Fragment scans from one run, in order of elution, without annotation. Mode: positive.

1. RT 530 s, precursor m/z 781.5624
184.0726	100
185.0774	3
361.2726	4
389.3020	5
639.5683	4
723.4911	6
781.5558	7

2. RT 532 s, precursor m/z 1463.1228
184.0729	13
734.5621	89
735.5662	40
736.5751	11
757.5518	10
758.5692	27
759.5707	25
760.5848	100
761.5877	43
784.5865	8

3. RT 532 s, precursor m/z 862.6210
184.0731	100
185.0737	9
186.0746	13
264.2617	8
265.2693	13
502.4042	9
520.5187	17
603.5383	42
604.5296	18
605.5435	8

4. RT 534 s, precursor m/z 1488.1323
184.0752	12
734.5665	16
735.5675	16
758.5684	27
759.5762	13
760.5866	100
761.5854	50
762.5936	12
784.5815	18
786.6054	10

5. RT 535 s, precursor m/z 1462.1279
184.0715	16
728.5590	9
734.5703	87
735.5787	35
736.5867	9
758.5703	38
759.5695	24
760.5818	100
761.5880	55
762.5866	19

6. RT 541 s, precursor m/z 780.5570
146.9816	11
184.0730	100
361.2731	3
389.3036	5
577.5178	4
597.4832	4
599.4998	7
723.4921	8
780.5518	5

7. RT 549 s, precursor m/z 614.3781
138.0549	80
168.0626	30
186.0751	26
204.0844	35
252.2708	16
264.2705	100
366.1405	35
502.4933	16
520.5113	44
557.3888	35

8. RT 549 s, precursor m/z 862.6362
184.0720	100
185.0795	11
264.2717	5
282.2761	4
603.5280	12
604.5430	5
606.5515	4
846.6213	6
858.7307	5
860.7315	7

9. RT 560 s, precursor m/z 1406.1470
184.0725	19
685.5735	8
702.5439	9
703.5746	100
704.2764	8
704.5723	34
705.5728	16
760.5807	8
886.6204	9
1406.1521	50

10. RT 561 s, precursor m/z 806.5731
146.9813	11
184.0730	100
185.0768	7
361.2722	6
623.4993	4
625.5176	6
747.4888	4
749.5031	5
806.5672	8

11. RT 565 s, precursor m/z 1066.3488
184.0728	30
605.5376	6
703.5685	100
704.5709	27
705.5765	11
725.5579	43
726.5507	16
727.5628	9
782.5496	10
808.5790	7

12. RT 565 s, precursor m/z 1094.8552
184.0762	21
185.0814	12
666.4855	12
702.5377	16
703.5745	100
704.5795	43
725.5637	64
726.5536	33
727.5588	13
782.5533	30

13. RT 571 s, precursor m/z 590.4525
86.0929	12
104.1063	29
124.9985	28
181.0291	18
184.0718	59
240.1012	36
264.2760	8
310.3038	20
437.4498	10
590.4492	100

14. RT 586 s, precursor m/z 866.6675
167.1180	8
173.1515	6
184.0729	100
185.0751	12
306.9837	12
390.3221	7
532.3340	6
808.5768	8
863.6122	7
864.6573	10

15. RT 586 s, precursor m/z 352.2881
86.0987	11
109.1003	6
124.9999	13
184.0715	100
185.0776	20
256.2650	9
264.2675	93
265.2782	10
266.2807	5
294.1442	5

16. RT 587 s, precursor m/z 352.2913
81.0664	3
86.0954	8
109.0646	4
109.1004	5
184.0736	100
185.0745	6
256.2613	6
264.2672	51
265.2719	13
266.2724	3

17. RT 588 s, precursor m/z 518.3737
113.0601	4
121.0902	5
138.0599	4
305.1317	14
350.3748	6
361.1913	100
362.1974	13
417.2554	24
418.2599	10
473.3112	7

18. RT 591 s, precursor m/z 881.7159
184.0724	100
185.0767	10
878.7017	11
879.7015	9
881.7143	5

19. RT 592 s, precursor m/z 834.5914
184.0722	100
185.0744	9
236.2353	20
264.2672	33
361.2677	9
474.4639	10
492.4751	56
493.4763	17
816.5787	10
832.5833	8

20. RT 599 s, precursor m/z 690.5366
184.0739	100
549.4788	4

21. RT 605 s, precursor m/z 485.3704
109.0991	10
123.1170	9
140.1058	10
268.2999	22
292.2969	8
309.2596	11
326.2886	100
327.2938	26
382.3709	11
485.3675	18

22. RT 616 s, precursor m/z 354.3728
86.1011	6
88.0711	8
116.1066	10
121.0962	5
124.9957	4
184.0741	38
264.2747	5
284.2941	63
285.2973	15
354.3707	100

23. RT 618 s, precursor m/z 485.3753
116.0552	10
172.0786	22
268.3002	39
280.2941	15
292.2935	10
309.2580	11
326.2851	100
327.2869	33
328.2928	15
485.3769	18

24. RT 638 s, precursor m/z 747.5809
184.0732	100
185.0764	10
605.5486	17
606.5539	7

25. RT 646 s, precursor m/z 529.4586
139.0335	7
141.1477	7
147.1199	7
189.1627	10
197.1103	14
201.1344	7
255.1209	7
433.2979	7
527.4414	15
529.4573	100

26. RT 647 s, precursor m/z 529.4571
121.1015	8
123.0794	12
181.0830	9
193.0121	9
209.0797	8
219.2106	8
387.3081	8
389.2901	8
527.4281	10
529.4529	100

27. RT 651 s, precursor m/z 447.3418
105.1339	10
121.0986	15
133.1029	11
175.0288	10
209.1548	11
231.1317	11
362.1826	12
444.3594	12
445.3584	16
447.3395	100

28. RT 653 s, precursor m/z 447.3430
97.0667	12
99.0442	17
125.0596	14
157.0460	12
235.0872	11
291.2282	10
321.2002	15
391.2827	11
445.3180	12
447.3411	100

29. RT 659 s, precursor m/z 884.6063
184.0724	95
185.0750	9
264.2757	5
283.0196	16
453.3372	8
517.2679	6
556.5391	8
880.7135	5
881.7142	6
884.6105	100

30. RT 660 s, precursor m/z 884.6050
184.0718	37
185.0756	7
187.0353	7
300.2857	3
453.2800	4
453.3304	37
454.3329	10
456.3462	3
556.5411	3
884.6058	100

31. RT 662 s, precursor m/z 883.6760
184.0724	15
187.0358	16
453.3326	100
454.3363	31

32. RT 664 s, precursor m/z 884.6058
184.0738	20
185.0799	2
187.0363	6
283.0118	2
453.2020	2
453.3310	15
454.3318	4
455.3403	2
538.5186	2
884.6048	100

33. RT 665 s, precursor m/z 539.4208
123.0403	13
140.1062	11
219.0959	12
249.1490	11
282.2806	29
322.3403	15
380.3338	100
381.3405	27
436.4185	15
539.4210	41

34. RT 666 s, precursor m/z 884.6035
99.1208	1
184.0730	23
185.0755	3
365.1468	1
539.4255	1
880.7109	1
881.7167	1
882.7530	2
884.6034	100

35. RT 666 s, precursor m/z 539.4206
172.0763	58
281.2897	13
282.2816	27
299.2968	12
322.3454	28
363.3092	19
380.3336	100
381.3383	23
390.4037	13
437.4162	19

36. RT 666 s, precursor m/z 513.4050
121.0611	11
132.0994	11
140.1062	13
181.0842	18
269.1723	13
296.3343	18
354.3172	100
410.3959	18
411.4018	15
513.3996	12

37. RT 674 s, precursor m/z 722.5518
164.0103	3
184.0726	100
185.0772	8
542.4882	4
666.4877	5
720.5840	4
722.5538	51

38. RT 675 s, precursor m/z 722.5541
184.0728	100
185.0762	8
361.2709	3
542.4891	9
666.4793	4
720.5952	5
722.5538	70

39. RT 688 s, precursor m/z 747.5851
184.0731	100
185.0782	5
605.5490	12
606.5514	6
709.3764	10
710.3812	4

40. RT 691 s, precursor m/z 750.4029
184.0723	100
185.0783	6
361.2723	11
362.2754	9
605.5526	10
606.5581	11
709.3764	98
710.3817	46
711.3843	48
712.3816	15

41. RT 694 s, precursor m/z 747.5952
184.0723	100
185.0739	10
605.5452	11
606.5515	7
709.3756	66
710.3759	19
711.3832	5

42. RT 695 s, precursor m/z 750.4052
164.0084	7
184.0725	59
185.0760	6
361.2745	8
605.5478	5
606.5526	4
709.3802	100
710.3829	52
711.3787	48
712.3821	18

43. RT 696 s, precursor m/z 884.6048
123.0389	1
184.0736	14
185.0714	3
209.0812	1
367.2062	1
828.5687	1
881.6102	2
881.7133	4
882.7336	3
884.6052	100

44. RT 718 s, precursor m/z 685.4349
179.1023	9
184.0722	13
193.0835	6
223.0956	6
251.1259	8
349.2388	6
382.1971	5
683.5027	7
683.5522	6
685.4363	100

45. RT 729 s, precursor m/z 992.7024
102.0654	4
177.1251	5
232.2225	5
238.1208	4
503.3808	5
541.3149	4
725.5528	5
790.5645	4
791.5839	4
992.7050	100

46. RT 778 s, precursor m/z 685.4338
109.1033	4
195.0980	5
327.1696	3
365.1859	4
395.2234	4
454.2156	3
496.2868	3
682.5850	5
683.5142	6
685.4352	100

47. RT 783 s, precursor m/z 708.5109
184.0729	100
185.0747	6
495.2644	17
496.2718	6
551.3270	25
552.3315	10
607.3884	23
608.3938	10
663.4523	18
664.4559	9

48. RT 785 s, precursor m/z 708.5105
184.0723	100
185.0782	7
495.2622	18
496.2670	6
551.3284	24
552.3301	5
607.3865	32
608.3955	9
663.4484	20
664.4528	8

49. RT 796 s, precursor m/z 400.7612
124.9988	10
179.0343	12
184.0732	100
189.0052	11
191.0019	12
215.0198	11
255.9932	10
264.2685	12
335.1605	18
363.2084	9

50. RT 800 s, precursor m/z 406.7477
86.0950	20
163.0145	19
184.0717	30
203.0201	12
256.0013	11
264.2670	12
333.1452	27
335.1634	100
336.1668	13
353.1736	17

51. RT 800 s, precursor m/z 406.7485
124.9986	16
163.0142	19
184.0734	36
189.0043	18
333.1508	22
334.1549	14
335.1655	100
336.1682	34
337.1685	18
351.1602	23

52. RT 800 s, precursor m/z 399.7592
184.0730	100
256.0012	74
256.1318	12
264.2659	15
274.0113	34
333.1465	27
335.1656	65
370.2456	16
379.2494	17
379.7595	13

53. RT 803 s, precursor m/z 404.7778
86.0972	29
163.0155	29
184.0729	37
319.1915	44
333.1507	43
335.1642	100
337.2014	78
338.2065	21
339.2193	21
355.2092	25

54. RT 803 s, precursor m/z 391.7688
184.0739	23
198.9714	22
216.9778	16
264.2669	22
319.1935	19
337.2043	100
338.2057	28
339.2200	16
362.2589	17
371.2589	35

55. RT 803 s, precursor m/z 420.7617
86.0959	26
109.0996	21
163.0120	33
184.0707	24
331.1548	22
333.1448	20
335.1636	100
337.1992	34
339.2208	30
355.1909	25

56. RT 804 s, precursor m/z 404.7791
104.1056	24
184.0719	29
319.1913	41
333.1488	33
335.1670	100
336.1720	29
337.2038	77
339.2144	26
351.1611	23
353.1765	22

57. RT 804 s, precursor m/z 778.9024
184.0722	100
185.0757	22
361.2767	24
389.3060	22
633.3520	95
633.8556	67
634.3582	24
775.6403	59
776.6434	31
778.9075	27

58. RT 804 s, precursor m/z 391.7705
104.1065	18
216.9777	26
264.2677	21
319.1934	47
331.2138	19
337.2027	100
338.2097	27
355.2088	19
362.2580	18
371.2574	20

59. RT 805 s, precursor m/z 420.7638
124.9978	25
163.0152	34
213.9579	24
243.0805	19
333.1470	31
335.1654	100
337.1976	35
339.2248	25
351.1595	21
355.1981	26

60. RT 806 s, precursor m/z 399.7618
184.0745	43
256.0031	40
274.0159	18
319.1930	32
331.2111	24
335.1676	22
337.2028	100
338.2094	19
339.2191	17
370.2392	26

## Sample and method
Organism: Homo sapiens
MS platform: maXis
Clinical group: cystic fibrosis
Extract: ethyl acetate and methanol
Method: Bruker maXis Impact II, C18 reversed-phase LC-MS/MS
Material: sputum
Study: Longitudinal CF Sputum Samples
